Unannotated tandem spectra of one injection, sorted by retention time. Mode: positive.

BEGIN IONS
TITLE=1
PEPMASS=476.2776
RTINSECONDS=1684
161.1418 34
335.2614 53
351.1300 60
369.1373 35
405.1653 100
423.1693 50
435.4750 38
437.3572 35
446.1916 42
465.8416 36
END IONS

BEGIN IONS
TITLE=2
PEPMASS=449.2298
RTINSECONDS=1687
273.0153 48
365.1516 50
383.1539 85
387.1635 46
401.1731 50
405.1606 49
419.1747 100
423.1794 47
437.1798 75
442.2102 47
END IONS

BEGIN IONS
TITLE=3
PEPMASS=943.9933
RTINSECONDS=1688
145.1196 38
204.0960 31
359.1438 37
437.1907 31
442.1619 43
579.2040 38
658.1959 34
742.2410 33
864.9461 33
943.9875 100
END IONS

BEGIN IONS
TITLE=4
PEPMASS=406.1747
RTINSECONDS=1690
138.0534 40
181.0273 36
190.9597 39
337.8488 38
341.2352 46
355.0322 46
359.2430 100
366.8591 45
385.0228 60
401.1729 45
END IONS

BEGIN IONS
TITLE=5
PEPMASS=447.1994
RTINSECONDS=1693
237.0350 33
315.0821 34
365.1382 61
383.1570 52
414.2926 35
419.1758 100
420.1783 47
423.1772 33
437.1845 48
442.1896 57
END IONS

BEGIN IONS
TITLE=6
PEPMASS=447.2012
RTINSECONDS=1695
359.2492 38
365.1436 43
383.1569 78
399.0998 49
401.1657 34
415.0043 43
416.0149 44
416.4901 35
419.1802 100
437.1834 40
END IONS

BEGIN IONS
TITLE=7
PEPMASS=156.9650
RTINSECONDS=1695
102.0897 35
106.9921 35
110.0047 38
124.9752 43
125.0006 32
133.9784 84
134.9372 36
142.9829 100
144.0004 35
152.9471 40
END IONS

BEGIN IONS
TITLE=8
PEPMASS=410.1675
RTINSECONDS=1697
339.0196 39
347.0389 36
369.1465 56
371.1615 100
378.0324 37
378.0673 35
396.0107 36
397.1237 36
399.6763 43
405.1549 52
END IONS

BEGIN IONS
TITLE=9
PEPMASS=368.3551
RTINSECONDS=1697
197.0542 64
200.9429 73
202.0072 70
321.8725 65
322.2616 70
336.8332 77
342.2242 69
345.2738 65
349.1592 100
368.3498 84
END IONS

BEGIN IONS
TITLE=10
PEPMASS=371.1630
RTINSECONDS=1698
136.9314 26
188.0411 22
306.8964 20
336.7567 23
351.7458 23
354.8811 22
368.1557 30
368.3579 25
369.3622 24
371.1603 100
END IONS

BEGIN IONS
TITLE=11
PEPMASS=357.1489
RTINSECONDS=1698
215.0540 31
217.0419 29
248.9871 24
257.1213 29
269.9223 24
323.0478 33
323.0907 27
323.6772 27
338.8750 25
357.1481 100
END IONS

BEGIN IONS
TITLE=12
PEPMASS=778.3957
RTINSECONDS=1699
276.9539 44
283.0186 71
284.0322 47
313.2758 44
422.1844 46
517.3898 100
637.3762 54
760.3955 46
762.6678 48
775.3535 47
END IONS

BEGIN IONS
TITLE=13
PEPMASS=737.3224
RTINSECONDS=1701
155.0004 36
341.3132 39
436.3924 32
477.2276 45
481.3624 46
500.0780 31
632.8793 31
652.2136 31
668.6360 35
737.3212 100
END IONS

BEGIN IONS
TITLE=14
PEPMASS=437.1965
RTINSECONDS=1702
283.0238 48
285.0551 48
291.1079 48
303.1154 49
308.9797 48
343.1297 47
371.1582 100
406.1699 65
415.0097 62
437.1987 99
END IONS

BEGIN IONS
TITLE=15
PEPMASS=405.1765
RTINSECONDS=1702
260.9077 40
270.2770 100
318.9210 53
336.8877 49
357.1261 38
360.8418 45
365.8386 38
366.2648 43
376.3055 42
399.3500 39
END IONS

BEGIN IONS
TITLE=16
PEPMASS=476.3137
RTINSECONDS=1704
344.8597 44
351.1301 54
369.1377 48
387.1476 88
405.1600 59
420.9791 48
421.3669 43
425.1974 45
428.1797 100
476.3102 67
END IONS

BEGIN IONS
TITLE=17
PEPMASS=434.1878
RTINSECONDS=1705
166.8725 43
274.9117 45
308.9167 60
341.3965 43
369.1342 61
370.1499 56
405.1618 100
406.1636 39
423.1690 67
424.5000 40
END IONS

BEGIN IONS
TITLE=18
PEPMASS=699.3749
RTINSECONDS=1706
237.8013 13
379.2319 14
395.3168 15
439.3384 100
440.3369 31
464.5542 17
572.8310 17
668.6307 15
688.5413 13
697.8678 13
END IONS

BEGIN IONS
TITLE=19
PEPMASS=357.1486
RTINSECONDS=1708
131.0029 59
194.0143 38
200.9513 36
205.0262 34
260.9111 36
296.8748 34
317.8529 36
320.8982 34
351.3428 41
357.1457 100
END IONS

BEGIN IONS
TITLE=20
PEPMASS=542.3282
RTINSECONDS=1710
365.1370 47
368.8884 35
423.1694 36
497.1533 38
498.4946 44
498.7668 29
499.5000 29
507.4979 100
519.1359 29
535.5978 31
END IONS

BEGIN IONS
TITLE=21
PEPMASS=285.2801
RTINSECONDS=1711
149.1339 40
224.9119 43
233.9038 45
241.1408 43
245.9206 40
260.9174 43
261.9336 43
269.9201 41
270.9196 41
285.2782 100
END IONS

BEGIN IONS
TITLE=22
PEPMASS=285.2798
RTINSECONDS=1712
215.0976 28
233.9040 26
252.1163 35
257.1723 28
258.9263 28
267.2461 33
269.9195 34
270.9263 25
271.9126 25
285.2811 100
END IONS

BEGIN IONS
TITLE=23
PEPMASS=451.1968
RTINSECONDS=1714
145.0477 32
314.8459 37
341.2408 50
387.1554 39
405.1573 100
409.1273 32
423.1816 44
428.1856 42
436.7665 32
437.2655 32
END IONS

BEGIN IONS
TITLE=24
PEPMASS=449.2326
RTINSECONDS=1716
332.1514 20
383.1537 36
387.1530 23
401.1626 38
405.1613 34
415.5083 25
419.1778 100
421.1694 17
424.1772 32
437.1874 51
END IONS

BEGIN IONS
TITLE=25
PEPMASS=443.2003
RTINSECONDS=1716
260.8885 19
318.8500 24
365.1458 30
366.8779 20
377.8273 21
401.1657 24
419.1772 100
423.9963 20
429.3659 20
437.1884 57
END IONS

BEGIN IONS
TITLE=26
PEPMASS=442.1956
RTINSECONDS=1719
247.0292 54
279.0461 63
365.1479 81
378.0787 55
385.1501 60
408.9905 58
419.1733 100
437.1880 92
438.1839 61
442.1901 99
END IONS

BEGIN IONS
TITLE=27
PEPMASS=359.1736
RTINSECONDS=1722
128.0207 15
131.0042 16
156.0439 17
164.0176 17
211.0158 17
254.9062 16
293.0537 18
303.0650 16
357.1439 44
359.1685 100
END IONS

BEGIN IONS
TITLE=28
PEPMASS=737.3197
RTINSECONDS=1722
325.0023 42
350.0317 42
351.8687 44
395.3262 42
460.2817 48
477.3502 59
481.3408 51
567.2895 44
647.2910 61
737.3265 100
END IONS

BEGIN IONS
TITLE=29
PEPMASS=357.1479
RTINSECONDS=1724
125.1341 48
129.0241 47
228.0485 54
269.1352 53
278.1494 51
299.9016 53
304.8682 51
324.8876 47
329.1642 53
357.1500 100
END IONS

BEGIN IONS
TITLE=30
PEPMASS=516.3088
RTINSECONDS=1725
57.9783 85
146.9817 97
160.0001 90
210.8628 85
223.1289 94
290.9093 100
311.2600 98
344.9156 90
424.0007 97
444.1720 87
END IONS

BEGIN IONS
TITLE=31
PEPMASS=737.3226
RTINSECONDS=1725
141.0585 47
155.0105 38
191.0779 36
210.9668 37
315.0438 41
342.3097 100
453.4502 39
461.3280 39
481.3366 43
737.3120 97
END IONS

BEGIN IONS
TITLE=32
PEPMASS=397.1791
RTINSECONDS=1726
108.0877 53
129.0942 100
230.9234 46
262.2784 48
333.3889 42
353.0376 46
359.8190 42
362.8739 46
363.2112 52
377.8918 47
END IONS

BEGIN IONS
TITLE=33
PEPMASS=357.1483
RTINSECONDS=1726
95.0899 39
96.0134 43
110.9769 53
119.0195 45
205.0576 40
293.0551 71
315.7397 39
322.9083 45
329.3881 42
357.1439 100
END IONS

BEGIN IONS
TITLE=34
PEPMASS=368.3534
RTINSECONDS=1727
147.1176 60
202.9611 62
227.0804 66
245.0981 73
316.9945 100
336.0052 63
345.2130 87
355.0456 84
355.3884 66
368.3541 87
END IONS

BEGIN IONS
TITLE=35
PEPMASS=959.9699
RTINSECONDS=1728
104.1092 45
302.9507 29
339.1660 29
395.3182 29
437.1990 54
569.3282 32
592.1614 27
882.0754 27
886.4580 25
959.9631 100
END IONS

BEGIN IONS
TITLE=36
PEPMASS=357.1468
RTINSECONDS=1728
131.0031 76
144.9543 42
171.0036 41
253.9129 47
278.1408 100
279.1392 44
293.8974 41
298.2403 42
323.2835 50
357.1489 47
END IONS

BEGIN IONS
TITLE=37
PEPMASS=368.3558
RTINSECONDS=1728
121.0781 29
192.9547 29
213.1214 26
236.9862 28
286.9760 26
309.2780 77
327.8879 28
333.1309 27
341.2355 62
368.3522 100
END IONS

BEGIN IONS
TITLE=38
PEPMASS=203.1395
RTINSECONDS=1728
136.9455 68
138.9615 71
155.9776 88
157.0675 100
159.9673 81
165.0789 90
188.0218 73
189.1335 73
192.9934 95
198.1449 100
END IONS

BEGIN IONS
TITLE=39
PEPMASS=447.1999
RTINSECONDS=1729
224.9000 26
365.1435 26
372.4381 23
383.1529 24
387.1423 35
401.1677 56
419.1751 100
426.2093 26
437.1898 37
442.1913 39
END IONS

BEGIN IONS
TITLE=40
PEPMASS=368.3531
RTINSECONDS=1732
131.0859 9
179.0178 9
214.9430 10
237.1608 9
309.2784 64
310.2802 22
337.2129 9
345.2072 11
356.8708 10
368.3518 100
END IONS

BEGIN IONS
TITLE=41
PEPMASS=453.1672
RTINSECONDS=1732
247.0918 31
341.2348 46
360.3699 31
369.1401 41
385.0135 34
392.1516 33
410.1729 57
424.1693 38
434.3259 33
453.1666 100
END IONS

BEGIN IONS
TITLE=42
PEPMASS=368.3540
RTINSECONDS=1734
224.1282 12
289.8572 11
309.2797 82
310.2836 17
324.3322 13
332.9059 13
336.0742 11
343.0230 12
355.0283 22
368.3511 100
END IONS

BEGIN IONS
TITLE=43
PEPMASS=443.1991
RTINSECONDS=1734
260.8950 39
263.8913 45
376.0125 40
383.1521 66
401.1768 90
406.1678 51
419.1741 100
421.1697 41
429.3289 41
431.2887 44
END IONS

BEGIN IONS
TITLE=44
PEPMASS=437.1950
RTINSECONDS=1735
303.1200 8
331.4017 6
343.8672 6
380.3951 7
394.6677 5
399.6803 5
412.1987 7
417.1602 5
433.1975 7
437.1916 100
END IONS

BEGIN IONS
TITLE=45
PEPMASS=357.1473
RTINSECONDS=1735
152.0212 50
230.9263 42
278.9299 54
302.8608 44
306.9067 43
313.1508 43
324.9414 45
330.3958 52
331.2170 51
357.1426 100
END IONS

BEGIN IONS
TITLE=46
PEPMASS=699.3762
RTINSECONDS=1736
243.0844 12
371.1644 14
431.7598 13
439.3417 100
440.3375 33
556.5166 14
594.6616 14
607.8391 13
647.1797 16
682.6881 13
END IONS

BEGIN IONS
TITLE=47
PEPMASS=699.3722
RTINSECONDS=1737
99.0440 23
371.1638 29
439.3419 100
440.3389 36
441.3415 48
544.6392 28
564.7531 23
679.3297 23
686.1325 23
697.3532 24
END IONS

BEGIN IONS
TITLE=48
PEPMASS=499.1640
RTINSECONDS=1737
98.9754 50
184.0781 45
319.0845 50
341.2423 47
371.2147 44
437.1865 50
454.1668 45
454.2041 43
497.2444 49
499.1665 100
END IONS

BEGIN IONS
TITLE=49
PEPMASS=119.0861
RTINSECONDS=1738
63.4936 74
64.3125 90
116.9341 100
END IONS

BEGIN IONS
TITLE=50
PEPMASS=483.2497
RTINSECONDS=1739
119.0969 53
136.0810 52
313.2679 63
362.2185 47
388.1420 56
413.0714 56
415.2132 100
426.0056 58
428.8429 51
467.1301 54
END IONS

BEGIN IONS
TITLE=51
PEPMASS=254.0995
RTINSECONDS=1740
119.0882 51
133.0998 39
135.0770 90
169.0528 100
178.0531 42
183.9166 41
227.0820 76
236.0871 67
245.0978 52
254.0976 48
END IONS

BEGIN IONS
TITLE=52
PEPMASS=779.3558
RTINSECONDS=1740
117.0696 37
283.0197 48
318.0231 37
369.3532 36
437.1863 51
552.2362 39
625.7794 43
697.0067 44
777.3802 63
779.3564 100
END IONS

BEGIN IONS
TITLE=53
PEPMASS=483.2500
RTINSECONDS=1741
119.0856 65
145.1123 36
257.2422 36
282.1490 34
401.1665 42
408.4194 34
415.2156 100
425.0371 35
429.2010 37
439.2723 37
END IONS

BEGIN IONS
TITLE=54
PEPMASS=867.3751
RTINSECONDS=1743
315.0893 4
437.1991 4
453.1681 100
454.1675 19
455.1720 12
END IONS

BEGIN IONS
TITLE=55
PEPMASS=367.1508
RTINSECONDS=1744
208.9578 51
212.9907 56
227.0856 55
236.0875 100
243.2238 52
245.0913 51
297.1009 63
309.2813 82
325.0775 54
327.1944 56
END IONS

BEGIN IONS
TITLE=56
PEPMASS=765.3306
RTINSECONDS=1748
175.1141 30
267.2654 29
286.0871 34
531.3531 43
630.7546 29
640.8198 30
655.2548 34
729.0726 34
763.3686 35
765.3310 100
END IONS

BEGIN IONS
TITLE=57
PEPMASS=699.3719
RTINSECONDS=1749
99.0381 23
184.0745 20
301.1531 18
360.0413 20
372.1579 19
439.3393 100
440.3441 39
559.2081 19
585.9149 20
671.1841 18
END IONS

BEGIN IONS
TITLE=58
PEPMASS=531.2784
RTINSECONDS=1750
107.0870 47
116.1096 45
119.0849 72
316.9350 59
411.1694 65
437.1919 100
446.9886 53
482.9564 48
495.9058 48
529.1912 48
END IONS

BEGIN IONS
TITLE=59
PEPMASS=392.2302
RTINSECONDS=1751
135.0203 65
172.9492 100
200.1286 53
227.0765 54
236.8819 63
316.9993 81
349.1722 53
357.1973 54
364.3068 57
386.8338 55
END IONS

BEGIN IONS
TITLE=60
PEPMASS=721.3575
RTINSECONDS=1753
169.8378 28
283.0214 52
371.1593 41
437.1945 30
444.2554 38
461.3243 29
578.7491 28
588.4838 29
696.0826 31
721.3541 100
END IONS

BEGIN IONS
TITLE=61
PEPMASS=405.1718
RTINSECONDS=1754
57.9086 43
121.0672 39
185.0311 40
290.3517 50
317.9627 43
318.1543 46
360.2678 46
380.0148 40
383.3721 44
405.1777 100
END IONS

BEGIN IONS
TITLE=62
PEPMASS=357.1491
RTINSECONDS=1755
119.0882 54
161.0307 42
184.9364 47
215.9677 48
225.9781 50
228.9869 45
277.1258 47
314.1730 44
354.0807 48
357.1491 100
END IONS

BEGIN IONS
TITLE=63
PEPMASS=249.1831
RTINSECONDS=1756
156.0447 58
169.0472 100
180.9470 58
182.9376 83
185.1285 62
186.9380 55
193.9478 66
204.9322 53
204.9749 55
212.1434 54
END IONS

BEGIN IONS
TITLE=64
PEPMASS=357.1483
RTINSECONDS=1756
226.9569 39
312.9747 47
314.0630 43
321.8582 38
322.7330 42
338.1960 38
338.8812 47
351.0520 49
355.1482 42
357.1488 100
END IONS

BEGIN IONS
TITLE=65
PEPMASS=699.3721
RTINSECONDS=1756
133.0861 28
355.8720 30
371.1565 40
372.1613 34
401.1528 31
439.3429 100
440.3517 81
525.1044 26
588.9617 36
697.1064 27
END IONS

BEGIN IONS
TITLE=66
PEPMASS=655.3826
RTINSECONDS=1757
162.9952 52
201.1589 49
203.8744 58
437.1849 52
439.7354 52
458.7936 54
493.8044 45
595.7242 52
603.8637 58
655.3834 100
END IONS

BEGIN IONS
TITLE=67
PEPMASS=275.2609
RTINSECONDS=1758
135.1268 43
169.0482 46
189.0023 46
194.9352 49
198.9512 39
216.9487 37
222.0102 39
234.9488 100
235.9557 40
253.0140 39
END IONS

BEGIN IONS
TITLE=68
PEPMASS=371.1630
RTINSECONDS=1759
93.0662 29
118.9277 31
136.9315 43
210.9581 29
228.9900 50
263.9980 29
281.9710 29
336.8953 30
341.2315 30
371.1671 100
END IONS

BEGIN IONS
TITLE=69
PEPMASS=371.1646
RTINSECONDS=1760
196.9871 14
227.0767 14
241.9878 12
303.8999 13
309.0951 14
329.1388 13
337.8924 12
355.0404 14
369.3455 16
371.1637 100
END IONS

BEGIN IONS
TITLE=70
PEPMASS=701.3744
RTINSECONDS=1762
198.9769 9
362.7486 13
439.3412 33
440.3378 16
441.3518 10
448.8577 11
539.3154 13
647.9691 11
657.3969 11
701.3698 100
END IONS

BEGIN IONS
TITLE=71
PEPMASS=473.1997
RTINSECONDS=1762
288.0990 60
369.1456 100
403.2029 80
404.0940 59
405.1593 97
406.1646 88
423.1673 67
428.1752 71
469.1501 63
473.2006 80
END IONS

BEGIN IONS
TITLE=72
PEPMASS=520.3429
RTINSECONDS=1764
98.9807 21
184.0713 100
264.2453 37
311.6636 22
319.9270 21
359.1839 21
470.2258 23
507.5022 26
507.9950 50
520.3375 72
END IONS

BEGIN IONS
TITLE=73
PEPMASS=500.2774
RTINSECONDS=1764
175.0246 36
219.0506 39
359.1716 100
360.1800 40
368.1934 39
371.1676 37
401.1686 37
419.1733 37
494.2552 44
500.2774 54
END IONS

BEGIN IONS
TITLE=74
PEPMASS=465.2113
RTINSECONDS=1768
365.1416 33
383.1567 67
384.1554 30
401.1666 41
418.7542 30
419.1783 100
424.1851 29
437.1926 40
442.1948 59
443.2089 38
END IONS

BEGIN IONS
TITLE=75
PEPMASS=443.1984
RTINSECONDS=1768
138.1328 55
359.1675 91
359.6708 52
365.1541 63
401.1632 81
403.6584 54
419.1841 100
426.3053 55
437.1819 66
440.3362 57
END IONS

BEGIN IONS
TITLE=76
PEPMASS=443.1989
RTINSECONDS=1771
184.0693 40
255.9775 37
359.1720 100
364.8732 48
365.1441 53
394.1573 54
401.1595 47
401.1951 53
410.6697 41
441.2048 42
END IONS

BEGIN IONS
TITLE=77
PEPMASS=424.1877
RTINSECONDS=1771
215.0871 100
227.0288 57
280.1460 98
337.2073 73
360.8836 59
365.1316 91
395.1562 61
401.1705 66
403.1871 63
419.1740 64
END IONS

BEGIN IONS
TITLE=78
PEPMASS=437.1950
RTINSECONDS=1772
145.0334 21
150.0437 21
226.8340 19
271.9224 20
331.9305 20
359.1740 22
369.8326 18
410.4964 24
411.1817 18
437.1962 100
END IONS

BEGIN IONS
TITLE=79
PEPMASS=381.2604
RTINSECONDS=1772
249.7753 30
264.2655 31
278.1457 27
298.8417 27
322.1330 29
330.8877 35
332.9132 29
359.1698 100
359.6784 54
381.2615 89
END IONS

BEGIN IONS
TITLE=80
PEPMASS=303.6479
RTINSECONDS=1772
207.1190 80
212.2397 71
216.9099 67
227.8957 66
240.0969 100
254.9253 74
255.1667 66
270.9393 67
271.1554 76
289.7387 80
END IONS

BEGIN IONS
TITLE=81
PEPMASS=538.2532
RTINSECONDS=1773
240.0981 55
461.0031 42
483.2370 44
498.4847 100
498.9936 42
507.4958 92
507.9997 60
517.1346 48
520.2692 48
538.2526 58
END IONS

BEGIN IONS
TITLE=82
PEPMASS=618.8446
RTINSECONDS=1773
328.2915 68
369.3738 72
376.1322 73
394.1604 67
437.1658 69
437.2212 68
540.6178 100
550.8350 73
574.2794 71
593.8034 80
END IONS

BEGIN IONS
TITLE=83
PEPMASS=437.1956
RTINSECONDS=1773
135.1128 35
264.0009 36
330.9344 38
337.8959 34
350.8785 36
380.8642 32
389.1589 36
408.0134 36
412.6790 31
437.1916 100
END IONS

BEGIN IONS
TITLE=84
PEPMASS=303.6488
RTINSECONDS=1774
190.8990 45
197.0456 46
212.2366 91
216.1283 50
237.1269 100
239.9099 50
240.1025 50
259.1629 48
271.1290 51
290.0805 48
END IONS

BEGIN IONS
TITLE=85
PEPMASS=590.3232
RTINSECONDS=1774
104.1091 49
121.1043 48
123.0911 48
267.2880 46
361.0117 48
383.8783 46
427.6694 47
447.6657 58
550.9371 48
590.3309 100
END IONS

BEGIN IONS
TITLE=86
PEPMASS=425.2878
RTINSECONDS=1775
136.9338 49
199.7716 50
215.0870 90
217.1051 77
287.9989 51
329.8789 51
377.3210 57
378.1443 62
401.1709 67
425.2856 100
END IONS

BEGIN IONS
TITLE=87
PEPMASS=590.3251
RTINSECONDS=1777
170.0479 32
426.3136 38
438.3102 32
515.9473 36
527.5776 37
530.6246 37
531.2524 39
534.2594 40
554.8007 36
590.3210 100
END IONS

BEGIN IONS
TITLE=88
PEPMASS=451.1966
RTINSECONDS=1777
165.0406 57
175.1115 57
219.1302 57
269.8797 62
300.8496 61
341.2433 100
405.1618 94
406.1547 74
427.2381 64
429.1766 66
END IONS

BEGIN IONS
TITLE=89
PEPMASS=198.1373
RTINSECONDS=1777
108.8749 22
113.9445 27
119.1056 22
136.1228 23
148.9858 23
156.9601 48
174.9724 100
175.1167 23
176.9756 23
179.9718 24
END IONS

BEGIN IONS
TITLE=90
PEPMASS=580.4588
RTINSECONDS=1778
142.9379 42
219.2067 41
244.9766 42
255.9775 46
270.2760 100
454.4840 39
465.2578 40
506.8303 48
544.4398 42
580.4557 48
END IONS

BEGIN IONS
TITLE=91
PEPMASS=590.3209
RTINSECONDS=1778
125.1297 61
146.0531 55
147.9848 58
241.7281 71
424.1848 57
499.1535 60
509.4532 60
551.1525 60
566.3377 67
590.3209 100
END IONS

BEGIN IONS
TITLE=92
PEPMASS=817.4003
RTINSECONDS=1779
184.0742 30
203.0138 80
221.0392 27
312.1660 30
361.0365 67
362.0424 31
619.5657 27
786.7089 36
815.7207 27
817.3954 100
END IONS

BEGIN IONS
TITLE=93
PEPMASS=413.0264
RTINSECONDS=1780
172.9521 40
240.9742 36
256.9809 42
323.9562 40
341.2440 61
350.8732 43
366.0404 36
371.1636 100
372.2578 37
401.7905 42
END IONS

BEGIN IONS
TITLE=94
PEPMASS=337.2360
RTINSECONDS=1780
175.9864 23
233.1107 17
268.8025 18
289.9013 22
295.9264 20
296.3713 19
305.2226 19
330.8805 17
335.2197 50
337.2341 100
END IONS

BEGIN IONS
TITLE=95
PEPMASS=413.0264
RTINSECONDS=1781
136.9276 88
233.1016 52
247.2451 59
335.1416 53
341.2352 100
355.1296 54
359.2477 77
389.1733 79
390.6736 63
411.3593 95
END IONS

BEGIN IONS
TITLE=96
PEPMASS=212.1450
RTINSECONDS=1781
121.9793 46
124.9766 45
135.9767 48
144.0315 49
166.9532 47
175.9547 47
182.9350 100
186.9326 46
193.9783 63
210.1471 49
END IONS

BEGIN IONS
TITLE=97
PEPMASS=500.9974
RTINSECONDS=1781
215.1793 41
339.2746 38
353.9162 37
359.1643 41
419.1670 46
426.1453 41
452.1381 39
464.2883 100
465.2855 44
499.2336 37
END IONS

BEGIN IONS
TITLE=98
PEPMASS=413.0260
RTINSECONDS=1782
135.0760 29
154.9436 30
157.0327 34
343.0158 32
369.1460 35
371.1598 100
372.1737 41
378.0132 32
379.8446 28
395.2552 31
END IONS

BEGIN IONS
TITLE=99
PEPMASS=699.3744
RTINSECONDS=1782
203.2048 16
264.2923 17
285.2973 16
341.3133 16
371.1606 18
374.3370 16
395.3185 24
439.3431 100
440.3456 36
611.6013 18
END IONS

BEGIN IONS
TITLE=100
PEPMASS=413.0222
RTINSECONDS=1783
119.0844 100
133.0656 27
136.9270 32
172.1449 26
281.0384 28
323.2281 33
341.2355 40
360.6686 30
362.0638 32
371.1567 97
END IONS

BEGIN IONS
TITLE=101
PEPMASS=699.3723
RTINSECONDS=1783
205.1859 14
341.3023 20
342.3091 17
371.1592 25
439.3415 100
440.3456 16
441.3579 17
571.7567 15
596.8517 15
683.1566 16
END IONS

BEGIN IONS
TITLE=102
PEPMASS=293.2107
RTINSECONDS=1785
233.8554 39
249.9798 40
253.9229 45
254.1163 48
255.2732 50
265.9212 48
267.9131 49
277.0862 39
291.1117 41
293.2102 100
END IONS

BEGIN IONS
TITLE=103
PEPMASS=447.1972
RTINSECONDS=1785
238.9685 29
401.1657 42
405.1563 33
412.6715 28
419.1751 100
419.8336 30
424.1810 30
426.3232 48
437.1856 84
442.1935 46
END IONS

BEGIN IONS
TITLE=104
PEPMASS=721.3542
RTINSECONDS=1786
104.1032 25
235.9800 23
283.0187 100
369.2898 28
456.8446 34
528.3088 29
563.9312 28
565.3301 26
660.7549 25
721.3588 100
END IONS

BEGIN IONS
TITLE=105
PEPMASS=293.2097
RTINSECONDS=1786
138.9639 14
179.1163 15
207.1448 15
242.9294 21
245.9270 17
262.9068 14
272.1356 19
291.2235 16
291.2473 16
293.2077 100
END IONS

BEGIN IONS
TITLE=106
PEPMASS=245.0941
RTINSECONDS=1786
100.9730 51
185.1347 54
191.1191 50
194.1380 100
210.1528 61
221.1487 57
221.9302 56
222.9356 56
227.0800 49
240.9409 68
END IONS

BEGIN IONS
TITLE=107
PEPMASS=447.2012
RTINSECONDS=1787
351.1328 25
383.1558 41
384.1594 29
401.1675 37
405.1635 29
410.1701 24
419.1772 100
426.2170 39
437.1897 40
442.1950 46
END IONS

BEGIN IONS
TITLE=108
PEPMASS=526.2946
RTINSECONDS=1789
285.2505 54
309.1132 56
385.2783 81
442.1250 60
465.1254 62
468.3783 58
480.1204 57
498.7944 74
508.2725 72
526.2912 100
END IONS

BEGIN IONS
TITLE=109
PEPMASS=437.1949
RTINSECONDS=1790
149.1359 13
189.1662 11
191.1774 26
252.8781 10
271.9324 10
288.8999 11
376.3678 10
385.9666 10
407.8213 9
437.1938 100
END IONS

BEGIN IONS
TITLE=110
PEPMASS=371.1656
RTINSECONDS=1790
133.0953 17
149.0247 19
269.0570 18
316.0402 22
324.2823 22
334.0576 19
335.2109 20
354.8889 18
369.3014 20
371.1654 100
END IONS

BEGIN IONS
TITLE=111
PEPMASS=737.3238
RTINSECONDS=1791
173.0065 42
211.0246 46
316.9885 48
341.3676 46
397.0072 45
440.3699 42
463.3466 44
481.3925 50
629.7366 54
737.3229 100
END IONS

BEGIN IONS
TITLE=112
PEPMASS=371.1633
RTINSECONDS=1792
136.9294 15
217.0712 17
232.0097 15
280.9667 17
290.8911 16
320.8885 15
336.7311 15
355.1371 16
369.3549 15
371.1594 100
END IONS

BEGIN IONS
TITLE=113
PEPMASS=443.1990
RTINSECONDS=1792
136.9327 25
136.9502 26
152.0360 26
315.1443 30
349.9947 29
365.1406 48
419.1731 100
421.4980 29
424.0212 29
441.2523 25
END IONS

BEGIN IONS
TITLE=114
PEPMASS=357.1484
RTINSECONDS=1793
119.0731 35
216.0263 39
219.0919 60
245.0919 39
292.1578 37
311.1058 35
319.2375 37
331.3112 59
334.6721 46
357.1486 100
END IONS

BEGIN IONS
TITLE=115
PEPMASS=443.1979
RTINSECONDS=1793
109.9568 46
152.9964 46
156.0623 45
254.9731 44
365.1425 72
401.1634 81
404.1385 45
404.2664 47
419.1747 63
437.1794 100
END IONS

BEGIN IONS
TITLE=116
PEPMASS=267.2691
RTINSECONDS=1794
119.0884 51
155.0006 52
194.1336 48
215.1503 63
227.0848 50
236.0886 100
237.0906 54
244.9550 45
245.0907 98
252.9351 46
END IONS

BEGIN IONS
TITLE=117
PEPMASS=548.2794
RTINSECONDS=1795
185.9768 44
195.0034 40
200.1348 40
212.9911 42
357.1342 42
362.8628 44
504.9475 40
505.2336 50
546.6378 48
548.2815 100
END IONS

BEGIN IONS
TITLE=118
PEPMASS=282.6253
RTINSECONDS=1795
136.9343 100
154.9397 62
165.1379 53
171.1729 66
193.9425 57
203.9400 57
215.8861 52
226.9571 53
260.9594 55
261.9146 59
END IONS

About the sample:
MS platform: maXis
Dose: 2 mg per 100 uL
Run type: medium control
Material: plant feed
Data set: Autism MIA mouse model 20140808
Repository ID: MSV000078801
